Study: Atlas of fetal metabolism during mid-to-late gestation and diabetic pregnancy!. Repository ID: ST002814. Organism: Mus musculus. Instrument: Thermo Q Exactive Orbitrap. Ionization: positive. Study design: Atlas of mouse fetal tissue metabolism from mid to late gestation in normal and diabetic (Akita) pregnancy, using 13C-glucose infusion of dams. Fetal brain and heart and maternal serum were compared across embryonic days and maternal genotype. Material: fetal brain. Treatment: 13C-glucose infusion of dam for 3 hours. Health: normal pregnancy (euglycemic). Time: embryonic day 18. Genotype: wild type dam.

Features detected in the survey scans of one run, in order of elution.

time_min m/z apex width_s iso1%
12.05 338.3398 5.6e3 21 -
12.05 171.1196 5.4e3 20 -
12.11 209.0679 3.8e4 38 -
12.11 120.9719 2.6e4 83 -
12.11 212.1736 1.9e4 37 -
12.11 163.0319 1.6e4 66 -
12.11 203.1493 1.4e4 28 -
12.11 219.9819 1.0e4 76 -
12.11 239.9310 1.0e4 79 -
12.11 198.0000 1.0e4 76 -
12.11 261.1903 1.0e4 28 -
12.11 290.0328 8.9e3 66 -
12.11 284.1951 5.9e3 27 -
12.11 185.1529 5.5e3 42 -
12.17 275.0894 1.7e4 86 -
12.17 197.0158 1.5e4 99 -
12.17 84.0805 1.5e4 103 -
12.17 147.1677 6.5e3 66 -
12.17 213.1222 5.5e3 38 -
12.22 231.0680 3.4e4 17 -
12.22 445.1620 9.2e3 38 -
12.22 217.0808 7.4e3 73 -
12.28 250.0495 1.1e5 95 -
12.28 209.0737 5.5e4 17 -
12.28 129.1013 4.6e4 17 -
12.28 289.0518 3.8e4 13 -
12.28 235.0791 3.7e4 488 -
12.28 267.0700 3.2e4 17 -
12.28 266.0772 2.6e4 13 -
12.28 249.0658 2.5e4 17 -
12.28 267.0575 2.2e4 13 -
12.28 363.0443 1.8e4 13 -
12.28 225.0510 1.3e4 13 -
12.34 315.1984 1.3e5 13 -
12.34 185.0677 8.9e4 13 -
12.34 337.1802 7.9e4 13 -
12.34 315.1858 7.4e4 17 -
12.34 251.1337 5.5e4 20 -
12.34 210.1076 5.0e4 20 -
12.34 267.1113 3.7e4 20 -
12.34 226.0850 3.7e4 20 -
12.34 337.1676 3.6e4 13 -
12.34 147.0856 3.3e4 13 -
12.34 413.1621 3.2e4 17 -
12.34 331.1629 3.0e4 13 -
12.34 423.1803 3.0e4 46 -
12.34 435.1571 2.2e4 13 -
12.34 207.0498 2.0e4 17 -
12.34 285.0676 1.4e4 39 -
12.34 288.1301 1.2e4 17 -
12.39 147.1590 1.7e5 13 6
12.39 212.1267 1.6e5 30 6
12.39 147.0878 7.3e4 13 -
12.39 147.1364 6.5e4 19 -
12.39 512.1448 6.0e4 36 19
12.39 212.0641 5.2e4 33 -
12.39 147.1216 5.0e4 36 -
12.39 317.2166 4.9e4 20 -
12.39 340.1880 4.2e4 26 -
12.39 141.1127 2.9e4 574 -
12.39 212.1384 2.4e4 17 -
12.39 130.1015 2.3e4 23 -
12.39 621.3151 2.2e4 36 -
12.39 207.0909 1.9e4 39 -
12.39 112.0754 1.8e4 43 -
12.39 225.0889 1.2e4 36 -
12.39 144.1375 1.2e4 23 -
12.39 118.0998 1.2e4 44 -
12.39 173.1277 1.1e4 518 -
12.39 242.1566 9.9e3 133 -
12.39 146.1169 9.0e3 126 -
12.44 129.1017 1.0e5 22 -
12.44 260.1703 3.9e4 26 -
12.44 385.2424 3.3e4 26 -
12.44 204.1333 3.0e4 23 -
12.44 506.1261 2.9e4 32 -
12.44 74.0234 1.6e4 32 -
12.44 262.0490 1.6e4 23 -
12.44 95.0604 1.4e4 145 -
12.44 262.1422 1.2e4 325 -
12.44 157.0277 1.1e4 444 -
12.44 112.0503 9.6e3 27 -
12.44 240.1694 9.6e3 201 -
12.44 153.1267 8.8e3 212 -
12.44 342.1678 8.3e3 77 -
12.50 147.1041 9.1e4 29 -
12.50 322.0097 8.6e4 19 -
12.50 276.1942 5.3e4 609 24
12.50 935.3510 2.8e4 10 -
12.50 326.0882 2.6e4 16 -
12.50 957.3309 2.6e4 13 -
12.50 367.1325 2.3e4 26 -
12.50 130.0690 2.0e4 26 -
12.50 212.3405 1.5e4 39 -
12.50 87.0069 1.5e4 16 -
12.50 130.0459 1.3e4 19 -
12.50 142.1220 1.3e4 119 -
12.50 183.1007 1.2e4 94 -
12.50 213.0636 1.0e4 77 -
12.50 200.2000 8.3e3 85 -
12.50 139.1111 8.2e3 133 -
12.55 276.0698 1.7e5 19 -
12.55 147.0640 1.7e5 23 -
12.55 147.1071 1.4e5 30 -
12.55 194.0438 1.2e5 19 -
12.55 286.0541 1.0e5 19 -
12.55 212.0541 9.2e4 19 -
12.55 258.0593 7.7e4 19 -
12.55 986.1919 7.4e4 16 34
12.55 681.0973 7.2e4 16 -
12.55 687.1075 6.7e4 26 25
12.55 147.1610 6.3e4 29 -
12.55 679.2663 6.0e4 19 33
12.55 147.1238 5.9e4 36 -
12.55 147.1024 5.3e4 26 -
12.55 811.2200 4.6e4 19 44
12.55 73.9023 4.4e4 16 -
12.55 533.1614 4.4e4 23 -
12.55 643.1424 3.2e4 16 -
12.55 490.1482 3.2e4 20 40
12.55 212.0772 3.0e4 46 -
12.55 212.0690 2.8e4 19 -
12.55 80.5180 2.6e4 19 -
12.55 833.2075 2.6e4 23 -
12.55 546.1565 2.4e4 19 -
12.55 240.0488 2.4e4 19 -
12.55 981.2362 2.1e4 13 -
12.55 129.0163 2.1e4 16 -
12.55 709.7874 2.0e4 63 -
12.55 439.2085 1.7e4 19 -
12.55 703.0785 1.6e4 16 -
12.55 166.0488 1.6e4 26 -
12.55 202.1062 1.1e4 57 -
12.55 331.0001 1.1e4 33 -
12.55 257.1787 1.1e4 16 -
12.55 154.0855 9.9e3 119 -
12.55 187.1068 9.1e3 164 -
12.61 492.1800 8.7e4 16 -
12.61 160.0748 8.4e4 39 -
12.61 174.1229 7.2e4 23 -
12.61 353.1170 6.5e4 16 -
12.61 212.0802 5.4e4 56 -
12.61 229.1533 5.0e4 26 -
12.61 212.1137 4.4e4 29 -
12.61 571.1172 3.7e4 23 -
12.61 401.0477 3.3e4 29 -
12.61 567.2474 2.7e4 13 -
12.61 251.1587 2.5e4 26 -
12.61 401.2451 2.2e4 39 -
12.61 246.2203 2.1e4 23 -
12.61 216.6307 1.9e4 19 -
12.61 342.2005 1.8e4 29 -
12.61 813.2064 1.7e4 16 -
12.61 876.2091 1.5e4 16 -
12.61 128.0701 1.5e4 87 -
12.61 150.0260 1.0e4 66 -
12.61 442.0202 9.8e3 26 -
12.61 113.0707 9.7e3 146 -
12.61 264.1577 9.1e3 158 -
12.61 180.1009 8.8e3 272 -
12.66 385.0706 6.6e4 29 26
12.66 212.1762 6.6e4 20 -
12.66 147.1001 6.5e4 33 -
12.66 212.0728 5.9e4 33 -
12.66 212.0118 4.1e4 46 -
12.66 492.1368 3.4e4 29 -
12.66 382.1982 3.2e4 36 -
12.66 247.1769 2.9e4 26 -
12.66 118.0721 1.1e4 259 -
12.66 72.0811 1.1e4 108 -
12.66 160.1324 9.9e3 369 -
12.66 207.1233 9.8e3 103 -
12.66 330.2004 9.5e3 95 -
12.71 212.0597 1.5e5 39 -
12.71 177.1013 9.2e4 39 -
12.71 147.0659 8.0e4 29 -
12.71 212.1356 3.5e4 43 -
12.71 212.1105 3.3e4 36 -
12.71 236.0718 2.5e4 369 -
12.71 407.0523 2.2e4 26 -
12.71 246.1931 1.9e4 16 -
12.71 316.1600 1.7e4 43 -
12.71 577.1246 1.2e4 13 -
12.71 128.1065 1.1e4 228 -
12.71 166.0968 9.9e3 50 -
12.71 201.1586 9.1e3 74 -
12.77 191.0757 1.2e5 26 -
12.77 366.0385 1.2e5 36 13
12.77 212.1045 9.2e4 33 -
12.77 212.1177 4.3e4 33 -
12.77 710.0739 2.0e4 53 -
12.77 243.1361 1.6e4 127 -
12.77 464.0152 1.5e4 13 -
12.77 617.9441 1.0e4 20 -
12.77 242.1564 9.3e3 356 -
12.77 153.0900 9.0e3 29 -
12.82 388.0202 2.8e4 20 -
12.82 231.0680 2.4e4 23 -
12.82 266.0770 1.9e4 19 -
12.82 363.0442 1.6e4 23 -
12.82 249.0657 1.6e4 23 -
12.82 423.0295 1.5e4 26 -
12.82 207.0498 1.3e4 16 -
12.82 354.2827 8.5e3 53 -
12.82 142.1220 8.3e3 356 -
12.88 212.1290 8.8e4 40 -
12.88 209.0738 3.7e4 26 -
12.88 621.6903 1.0e4 26 -
12.88 177.0538 1.0e4 359 -
12.88 139.0495 1.0e4 348 -
12.88 268.1615 9.7e3 20 -
12.88 218.1375 8.9e3 366 -
12.88 188.0910 8.8e3 96 -
12.88 144.1376 7.9e3 373 -
12.88 73.0631 7.3e3 23 -
12.88 190.1432 6.7e3 30 -
12.93 123.0399 1.2e5 482 -
12.93 175.1243 8.5e4 30 -
12.93 175.1022 7.8e4 20 -
12.93 175.1340 7.0e4 23 -
12.93 175.1283 6.5e4 33 -
12.93 123.5938 6.2e4 10 -
12.93 70.0648 4.5e4 16 -
12.93 130.0970 2.6e4 33 -
12.93 186.1228 1.9e4 63 -
12.93 125.0374 1.6e4 417 -
12.93 187.0954 1.0e4 78 -
12.93 198.0962 1.0e4 51 -
12.93 139.1111 9.0e3 363 -
12.93 196.1169 8.5e3 30 -
12.93 103.0865 8.2e3 218 -
12.93 82.0139 7.8e3 97 -
12.99 146.1644 8.4e4 569 12
12.99 178.1280 7.5e4 33 21
12.99 349.2285 5.8e4 17 -
12.99 219.1075 4.4e4 27 -
12.99 97.9913 3.3e4 517 -
12.99 371.2103 2.7e4 20 -
12.99 253.0949 2.0e4 30 -
12.99 136.0751 1.0e4 115 -
12.99 151.0858 9.7e3 69 -
12.99 384.2185 8.2e3 33 -
12.99 299.3038 7.0e3 339 -
12.99 184.1325 6.7e3 315 -
12.99 220.1764 6.3e3 353 -
12.99 81.0449 6.1e3 27 -
13.05 158.0916 1.5e5 30 8
13.05 219.0816 1.2e5 24 9
13.05 175.1408 1.0e5 34 -
13.05 238.1134 5.5e4 24 -
13.05 257.1513 4.6e4 27 -
13.05 175.1489 4.4e4 34 -
13.05 237.0797 3.9e4 24 -
13.05 295.0759 3.2e4 20 -
13.05 175.1056 3.0e4 40 -
13.05 213.0735 2.8e4 27 -
13.05 254.0909 2.8e4 27 -
13.05 317.0578 2.0e4 16 -
13.05 259.0739 1.9e4 20 -
13.05 235.0553 1.5e4 16 -
13.05 277.0716 1.5e4 27 -
13.05 408.1862 1.4e4 13 -
13.05 284.1951 1.4e4 63 -
13.05 391.0503 1.3e4 16 -
13.05 157.1078 1.2e4 30 -
13.05 178.9853 9.9e3 181 -
13.05 229.1982 8.9e3 270 -
13.05 195.0641 8.8e3 366 -
13.05 368.1937 8.1e3 16 -
13.05 300.2002 7.1e3 38 -
13.05 154.0855 7.1e3 247 -
13.10 255.0961 8.8e4 37 11
13.10 175.0545 7.8e4 30 -
13.10 175.0860 3.4e4 37 -
13.10 201.9719 1.7e4 212 -
13.10 179.0896 1.5e4 24 -
13.10 165.0697 1.0e4 176 -
13.10 198.1225 8.3e3 373 -
13.10 164.0909 7.9e3 325 -
13.10 179.1056 6.6e3 27 -
13.10 149.0591 6.5e3 24 -
13.10 134.0804 6.3e3 309 -
13.10 146.1168 5.8e3 336 -
13.10 192.1664 5.3e3 27 -
13.16 193.0008 1.0e4 208 -
13.16 145.0964 8.4e3 356 -
13.16 225.1218 8.1e3 222 -
13.21 336.9129 1.1e4 17 -
13.21 244.2258 6.0e3 34 -
13.27 212.0573 5.5e4 37 -
13.27 242.9980 1.3e4 195 -
13.27 123.0067 6.8e3 60 -
13.27 190.9564 5.1e3 178 -
13.33 164.0660 1.8e5 431 11
13.33 142.9474 7.1e4 232 -
13.33 212.1245 5.0e4 81 -
13.33 203.0056 3.2e4 163 -
13.33 274.0554 2.2e4 278 -
13.33 124.0407 1.3e4 420 -
13.33 215.0151 8.2e3 174 -
13.33 322.9081 7.1e3 109 -
13.33 198.0063 6.6e3 24 -
13.33 112.0503 6.1e3 24 -
13.33 104.0591 5.5e3 24 -
13.33 183.9740 5.5e3 21 -
13.33 118.0816 4.8e3 288 -
13.38 218.9831 1.5e4 232 -
13.38 158.9212 9.6e3 157 -
13.38 186.9108 8.8e3 160 -
13.38 242.9059 7.0e3 63 -
13.38 396.9134 6.7e3 62 -
13.38 340.0268 6.6e3 278 -
13.38 161.9980 6.4e3 21 -
13.38 331.0003 6.3e3 112 -
13.38 220.1317 6.1e3 154 -
13.38 179.0097 4.7e3 28 -
13.44 212.0100 3.4e4 44 -
13.44 175.0952 2.8e4 28 -
13.44 275.0894 2.5e4 267 -
13.44 252.1618 2.4e4 24 33
13.44 332.0519 8.0e3 243 -
13.44 195.9732 5.8e3 244 -
13.44 313.9817 5.5e3 24 -
13.50 451.1169 5.5e4 17 25
13.50 189.1069 2.0e4 28 -
13.50 473.0990 2.0e4 21 -
13.50 223.9531 1.7e4 260 -
13.50 222.9198 1.2e4 202 -
13.50 212.1385 8.2e3 27 -
13.50 391.9582 6.8e3 35 -
13.50 112.0755 6.7e3 288 -
13.50 274.2723 6.6e3 87 -
13.50 200.2002 6.5e3 223 -
13.50 171.1196 6.2e3 168 -
13.50 188.9568 4.7e3 63 -
13.55 211.1157 2.9e4 24 -
13.55 144.1124 2.5e4 28 -
13.55 163.0320 2.2e4 308 -
13.55 220.9240 1.8e4 198 -
13.55 212.1166 1.8e4 17 -
13.55 400.2212 1.5e4 24 -
13.55 354.0338 1.3e4 160 -
13.55 197.0079 1.1e4 277 -
13.55 239.9311 1.1e4 157 -
13.55 309.0926 7.7e3 84 -
13.55 400.8844 7.2e3 38 -
13.55 356.0037 7.2e3 278 -
13.55 150.0259 5.7e3 105 -
13.55 136.9456 5.6e3 240 -
13.55 134.0442 5.6e3 278 -
13.55 202.9170 5.4e3 49 -
13.55 286.1996 4.8e3 38 -
13.55 143.0697 4.6e3 31 -
13.62 190.1309 4.2e4 28 -
13.62 189.1034 2.0e4 17 -
13.62 217.9488 1.5e4 260 -
13.62 233.0976 8.4e3 14 -
13.62 218.1854 8.1e3 63 -
13.62 189.1476 7.9e3 88 -
13.62 384.2188 5.9e3 78 -
13.62 100.0393 5.5e3 244 -
13.67 189.1249 1.7e4 28 -
13.67 189.1221 9.3e3 102 -
13.67 621.1906 7.7e3 60 -
13.67 241.0845 5.4e3 25 -
13.67 249.1949 4.8e3 35 -
13.67 388.3399 4.7e3 28 -
13.73 212.0710 1.4e4 39 -
13.73 213.1223 4.7e3 28 -
13.73 186.1845 4.6e3 77 -
13.79 227.1992 4.5e3 88 -
13.79 100.0243 4.4e3 31 -
13.85 278.8605 7.2e3 21 -
13.85 152.0698 5.8e3 126 -
13.85 245.1480 5.1e3 39 -
13.91 262.8867 9.3e4 28 -
13.91 274.9577 8.3e4 28 -
13.91 284.8685 4.7e4 28 -
13.91 279.9132 4.6e4 28 -
13.91 306.8503 1.6e4 28 -
13.91 469.0180 1.3e4 25 -
13.91 325.8945 1.2e4 25 -
13.91 300.8423 9.1e3 21 -
13.91 366.9086 8.1e3 21 -
13.91 344.9268 8.0e3 18 -
13.91 320.9265 6.9e3 25 -
13.96 212.0118 3.0e4 25 -
13.96 360.9041 9.0e3 21 -
13.96 473.9735 8.7e3 25 -
13.96 270.1795 7.2e3 268 -
14.02 118.0999 8.8e3 350 -
14.02 104.0821 7.1e3 199 -
14.02 213.1315 4.4e3 18 -
14.02 288.2514 4.3e3 14 -
14.08 382.1979 4.5e3 95 -
14.08 108.0806 4.3e3 35 -
14.08 194.0972 4.2e3 21 -
14.08 258.2049 4.2e3 42 -
14.14 212.1194 1.0e4 25 -
14.20 149.0590 4.8e3 67 -
